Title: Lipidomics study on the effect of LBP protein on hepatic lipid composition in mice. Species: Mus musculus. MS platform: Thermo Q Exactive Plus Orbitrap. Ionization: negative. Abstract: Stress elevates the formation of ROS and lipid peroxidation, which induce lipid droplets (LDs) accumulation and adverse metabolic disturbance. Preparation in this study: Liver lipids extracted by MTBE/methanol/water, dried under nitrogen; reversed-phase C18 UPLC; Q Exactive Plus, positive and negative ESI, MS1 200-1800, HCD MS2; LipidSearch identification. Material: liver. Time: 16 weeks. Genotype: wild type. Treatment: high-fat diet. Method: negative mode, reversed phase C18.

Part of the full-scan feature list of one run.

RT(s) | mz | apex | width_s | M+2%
1007 | 221.023 | 1.2e5 | 59 | -
1007 | 236.104 | 1.1e5 | 16 | -
1007 | 215.065 | 6.4e4 | 50 | -
1007 | 336.939 | 5.4e4 | 25 | -
1007 | 205.024 | 4.6e4 | 52 | -
1007 | 223.026 | 4.3e4 | 24 | -
1008 | 361.161 | 2.2e5 | 5 | -
1008 | 377.270 | 1.7e5 | 239 | -
1008 | 344.133 | 1.2e5 | 29 | -
1008 | 230.047 | 6.2e4 | 12 | -
1008 | 214.953 | 5.9e4 | 29 | -
1008 | 405.265 | 5.2e4 | 23 | -
1008 | 295.153 | 4.2e4 | 22 | -
1008 | 248.055 | 4.0e4 | 121 | -
1010 | 341.267 | 6.3e4 | 15 | -
1010 | 281.210 | 4.9e4 | 115 | -
1010 | 229.179 | 4.3e4 | 63 | -
1011 | 289.883 | 4.1e4 | 16 | -
1012 | 375.875 | 8.1e4 | 16 | -
1012 | 240.869 | 4.2e4 | 15 | -
1014 | 520.907 | 2.4e5 | 12 | -
1014 | 374.904 | 2.2e5 | 14 | -
1014 | 296.888 | 1.1e5 | 15 | -
1014 | 656.882 | 8.1e4 | 11 | -
1014 | 646.852 | 7.1e4 | 11 | -
1014 | 468.893 | 6.8e4 | 31 | -
1014 | 598.850 | 5.7e4 | 11 | -
1014 | 366.872 | 5.6e4 | 11 | -
1015 | 442.891 | 2.5e5 | 12 | -
1015 | 507.872 | 1.1e5 | 62 | -
1015 | 429.857 | 6.3e4 | 11 | -
1015 | 511.849 | 5.8e4 | 10 | -
1015 | 526.851 | 4.7e4 | 7 | -
1015 | 704.809 | 4.1e4 | 11 | -
1016 | 588.894 | 1.6e5 | 14 | -
1016 | 510.878 | 1.6e5 | 12 | -
1016 | 298.885 | 7.9e4 | 14 | -
1016 | 434.859 | 5.0e4 | 11 | -
1016 | 588.821 | 4.3e4 | 10 | -
1016 | 466.839 | 4.0e4 | 11 | -
